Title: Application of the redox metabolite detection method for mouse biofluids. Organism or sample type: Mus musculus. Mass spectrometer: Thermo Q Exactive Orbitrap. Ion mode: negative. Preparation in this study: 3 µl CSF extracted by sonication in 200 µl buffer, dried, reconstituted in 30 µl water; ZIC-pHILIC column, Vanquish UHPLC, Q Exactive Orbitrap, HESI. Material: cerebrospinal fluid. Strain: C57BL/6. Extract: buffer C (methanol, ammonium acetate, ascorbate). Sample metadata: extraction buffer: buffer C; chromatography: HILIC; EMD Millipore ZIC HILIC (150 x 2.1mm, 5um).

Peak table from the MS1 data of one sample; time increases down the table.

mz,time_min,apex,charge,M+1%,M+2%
125.024,3.73,2.2e4,-,-,-
341.196,3.73,2.0e4,-,-,-
93.018,3.75,3.0e4,-,-,-
111.056,3.75,2.7e4,-,-,-
133.014,3.75,2.7e4,-,-,-
152.046,3.75,2.5e4,-,-,-
404.991,3.75,2.4e4,-,-,-
141.056,3.75,2.4e4,-,-,-
172.098,3.75,2.4e4,-,-,-
227.067,3.75,2.1e4,-,-,-
313.078,3.75,2.0e4,-,-,-
340.087,3.77,4.0e4,-,-,-
460.331,3.78,3.3e4,-,-,-
167.046,3.80,4.1e4,-,-,-
103.999,3.80,4.0e4,-,-,-
150.963,3.80,3.0e4,-,-,-
307.264,3.80,2.3e4,-,-,-
96.970,3.80,2.0e4,-,-,-
96.977,3.83,1.2e5,-,-,-
153.073,3.83,3.8e4,-,-,-
180.034,3.83,2.7e4,-,-,-
530.126,3.83,1.9e4,-,-,-
555.097,3.85,4.5e4,-,-,-
245.030,3.85,7.9e4,-,-,-
357.094,3.85,2.6e4,-,-,-
155.046,3.85,2.2e4,-,-,-
77.970,3.85,2.2e4,-,-,-
138.056,3.85,2.1e4,-,-,-
165.997,3.85,1.9e4,-,-,-
613.166,3.87,2.0e4,-,-,-
127.004,3.88,6.5e4,-,-,-
414.088,3.88,6.1e4,-,-,-
169.062,3.88,6.0e4,-,-,-
394.965,3.88,4.7e4,-,-,-
212.002,3.88,4.5e4,-,-,-
455.024,3.88,3.6e4,-,-,-
125.061,3.88,3.4e4,-,-,-
127.040,3.88,3.0e4,-,-,-
128.997,3.88,2.4e4,-,-,-
321.211,3.88,2.3e4,-,-,-
170.082,3.88,2.0e4,-,-,-
249.171,3.88,1.9e4,-,-,-
93.046,3.90,9.2e4,-,-,-
105.046,3.90,4.0e4,-,-,-
257.982,3.90,3.6e4,-,-,-
461.129,3.90,3.2e4,-,-,-
637.090,3.90,3.0e4,-,-,-
112.012,3.90,2.3e4,-,-,-
307.264,3.90,2.2e4,-,-,-
232.049,3.90,2.1e4,-,-,-
567.239,3.90,2.0e4,-,-,-
217.023,3.93,7.7e4,-,-,-
108.033,3.93,5.9e4,-,-,-
437.014,3.93,5.9e4,-,-,-
429.079,3.93,5.5e4,-,-,-
122.049,3.93,5.2e4,-,-,-
154.064,3.93,5.1e4,-,-,-
811.169,3.93,5.0e4,-,-,-
204.051,3.93,4.4e4,-,-,-
353.201,3.93,3.9e4,-,-,-
95.025,3.93,3.8e4,-,-,-
124.053,3.93,3.7e4,-,-,-
175.049,3.93,3.5e4,-,-,-
337.206,3.93,3.4e4,-,-,-
207.012,3.93,3.3e4,-,-,-
277.044,3.93,3.1e4,-,-,-
252.073,3.93,2.8e4,-,-,-
257.030,3.93,2.7e4,-,-,-
577.079,3.93,2.6e4,-,-,-
397.227,3.93,2.1e4,-,-,-
549.087,3.93,2.0e4,-,-,-
287.089,3.93,2.0e4,-,-,-
115.040,3.95,1.4e5,-,-,-
455.076,3.95,3.8e4,-,-,-
125.036,3.95,2.9e4,-,-,-
285.109,3.95,2.7e4,-,-,-
184.062,3.95,2.3e4,-,-,-
97.041,3.95,2.2e4,-,-,-
163.051,3.95,2.1e4,-,-,-
96.970,3.95,2.1e4,-,-,-
167.038,3.95,2.0e4,-,-,-
136.949,3.95,2.0e4,-,-,-
415.090,3.95,2.0e4,-,-,-
534.117,3.97,4.9e4,-,-,-
274.057,3.97,2.8e4,-,-,-
111.020,3.98,1.2e5,-,-,-
299.026,3.98,5.6e4,-,-,-
295.094,3.98,2.6e4,-,-,-
82.030,3.98,2.0e4,-,-,-
276.932,3.98,1.9e4,-,-,-
103.040,4.00,1.9e5,-,-,-
597.169,4.00,1.5e5,-,-,-
443.095,4.00,8.0e4,1,23,-
124.053,4.00,3.3e4,-,-,-
236.096,4.00,2.8e4,-,-,-
123.020,4.00,2.3e4,-,-,-
227.129,4.00,1.9e4,-,-,-
154.999,4.03,1.0e5,-,-,-
96.977,4.03,1.0e5,-,-,-
131.035,4.03,3.9e4,-,-,-
152.047,4.03,2.1e4,-,-,-
280.102,4.03,2.1e4,-,-,-
182.989,4.05,2.6e4,-,-,-
421.227,4.05,2.0e4,-,-,-
136.949,4.05,2.0e4,-,-,-
279.099,4.08,1.3e5,-,-,-
281.078,4.08,1.3e5,1,18,-
445.074,4.08,7.3e4,1,22,-
598.173,4.08,4.6e4,-,-,-
168.030,4.08,3.3e4,-,-,-
195.078,4.08,1.9e4,-,-,-
134.047,4.10,9.4e4,-,-,-
323.089,4.10,9.0e4,1,25,-
103.004,4.10,4.6e4,-,-,-
277.144,4.10,2.6e4,-,-,-
88.988,4.10,2.3e4,-,-,-
139.077,4.10,2.2e4,-,-,-
237.088,4.10,2.0e4,-,-,-
75.009,4.13,1.3e5,-,-,-
220.147,4.13,3.8e4,-,-,-
149.995,4.13,2.8e4,-,-,-
138.056,4.13,2.6e4,-,-,-
123.045,4.13,2.0e4,-,-,-
182.964,4.13,2.0e4,-,-,-
96.977,4.15,1.1e5,-,-,-
196.011,4.15,4.5e4,-,-,-
241.145,4.15,3.7e4,-,-,-
467.056,4.15,3.1e4,-,-,-
262.153,4.15,2.2e4,-,-,-
342.103,4.15,2.1e4,-,-,-
212.075,4.15,1.9e4,-,-,-
198.041,4.18,1.6e5,-,-,-
404.095,4.18,9.3e4,-,-,-
228.051,4.18,7.0e4,-,-,-
531.110,4.18,5.3e4,-,-,-
241.083,4.18,4.9e4,-,-,-
177.041,4.18,3.8e4,-,-,-
96.009,4.18,2.8e4,-,-,-
232.925,4.18,2.7e4,-,-,-
108.046,4.18,2.5e4,-,-,-
130.051,4.18,2.5e4,-,-,-
236.105,4.18,2.3e4,-,-,-
193.062,4.18,2.3e4,-,-,-
515.196,4.20,3.1e4,1,38,-
455.160,4.20,5.9e4,1,22,-
190.008,4.20,4.2e4,-,-,-
501.180,4.20,3.9e4,-,-,-
208.029,4.20,3.9e4,-,-,-
90.028,4.20,3.4e4,-,-,-
170.046,4.20,3.3e4,-,-,-
130.034,4.20,3.1e4,-,-,-
529.210,4.20,2.9e4,-,-,-
483.191,4.20,2.6e4,-,-,-
465.305,4.20,2.0e4,-,-,-
229.083,4.20,1.9e4,-,-,-
107.025,4.20,1.9e4,-,-,-
341.099,4.23,1.1e5,-,-,-
338.100,4.23,3.3e4,-,-,-
151.013,4.25,4.6e4,-,-,-
169.124,4.25,3.0e4,-,-,-
86.025,4.25,3.0e4,-,-,-
156.030,4.25,2.2e4,-,-,-
230.067,4.28,2.3e4,-,-,-
71.014,4.30,1.8e5,-,-,-
234.158,4.30,3.3e4,-,-,-
133.066,4.30,2.7e4,-,-,-
154.943,4.30,2.4e4,-,-,-
133.014,4.30,2.1e4,-,-,-
381.032,4.30,2.1e4,-,-,-
282.081,4.30,2.0e4,-,-,-
157.012,4.33,2.9e4,-,-,-
389.017,4.33,2.5e4,-,-,-
152.981,4.33,2.4e4,-,-,-
166.023,4.33,2.3e4,-,-,-
139.001,4.33,2.1e4,-,-,-
210.986,4.35,6.6e4,-,-,-
157.051,4.35,2.5e4,-,-,-
149.061,4.35,2.3e4,-,-,-
370.956,4.35,2.0e4,-,-,-
182.988,4.35,1.9e4,-,-,-
111.045,4.38,2.9e4,-,-,-
221.030,4.40,5.9e4,-,-,-
499.120,4.40,2.1e4,-,-,-
477.053,4.43,6.2e4,1,29,-
110.976,4.43,4.4e4,-,-,-
153.031,4.43,3.3e4,-,-,-
159.066,4.43,2.7e4,-,-,-
87.020,4.43,2.5e4,-,-,-
213.015,4.43,2.2e4,-,-,-
107.025,4.43,2.1e4,-,-,-
233.191,4.43,1.9e4,-,-,-
96.977,4.46,1.3e5,-,-,-
96.009,4.46,2.9e4,-,-,-
169.062,4.46,2.7e4,-,-,-
250.979,4.46,2.2e4,-,-,-
187.061,4.46,2.1e4,-,-,-
125.024,4.48,3.7e4,-,-,-
127.040,4.48,3.1e4,-,-,-
223.134,4.48,2.7e4,-,-,-
136.974,4.48,2.6e4,-,-,-
